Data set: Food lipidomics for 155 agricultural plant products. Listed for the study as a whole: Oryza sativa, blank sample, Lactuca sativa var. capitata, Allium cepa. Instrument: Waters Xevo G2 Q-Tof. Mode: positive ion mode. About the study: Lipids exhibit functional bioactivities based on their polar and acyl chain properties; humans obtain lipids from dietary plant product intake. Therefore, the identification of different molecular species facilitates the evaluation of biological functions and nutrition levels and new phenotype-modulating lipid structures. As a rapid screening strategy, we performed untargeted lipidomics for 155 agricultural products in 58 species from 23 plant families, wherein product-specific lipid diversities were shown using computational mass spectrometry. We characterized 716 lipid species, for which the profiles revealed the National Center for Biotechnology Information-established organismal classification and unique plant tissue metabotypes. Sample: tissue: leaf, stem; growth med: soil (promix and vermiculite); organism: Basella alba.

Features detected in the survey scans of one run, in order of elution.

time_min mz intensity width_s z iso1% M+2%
1.24 169.137 3.5e2 6 - - -
1.25 810.507 5.4e2 3 - - -
1.26 190.959 7.5e2 7 - - -
1.26 128.108 4.0e2 2 - - -
1.26 794.514 4.7e2 8 - - -
1.26 181.119 3.3e2 2 - - -
1.26 794.484 6.6e2 1 - - -
1.27 170.130 7.4e2 5 - - -
1.27 167.035 4.6e2 1 - - -
1.27 601.435 3.3e2 1 - - -
1.27 129.103 3.1e2 2 - - -
1.28 810.490 6.9e2 1 - - -
1.28 188.960 6.7e2 2 - - -
1.28 280.164 6.2e2 2 - - -
1.28 200.202 5.0e2 6 - - -
1.28 778.494 4.0e2 1 - - -
1.29 694.402 4.6e2 4 - - -
1.29 599.392 3.2e2 4 - - -
1.29 150.027 1.2e3 7 1 14 -
1.29 169.129 5.8e2 3 - - -
1.29 599.412 3.6e2 4 - - -
1.29 211.111 3.5e2 4 - - -
1.30 171.147 1.2e3 4 - - -
1.30 209.081 1.1e3 5 - - -
1.30 811.481 3.8e2 4 - - -
1.34 811.508 6.9e2 4 - - -
1.34 856.547 5.3e2 4 - - -
1.34 167.034 4.7e2 3 - - -
1.35 383.254 1.1e3 3 - - -
1.35 810.505 6.4e2 6 - - -
1.36 827.490 1.0e3 3 - - -
1.36 206.092 4.0e2 2 - - -
1.36 209.083 1.2e3 1 - - -
1.36 190.957 5.1e2 2 - - -
1.36 199.171 5.4e2 6 - - -
1.37 171.150 6.6e2 3 - - -
1.37 235.166 3.4e2 2 - - -
1.39 183.145 6.7e2 1 - - -
1.39 811.482 4.2e2 2 - - -
1.39 601.414 4.2e2 3 - - -
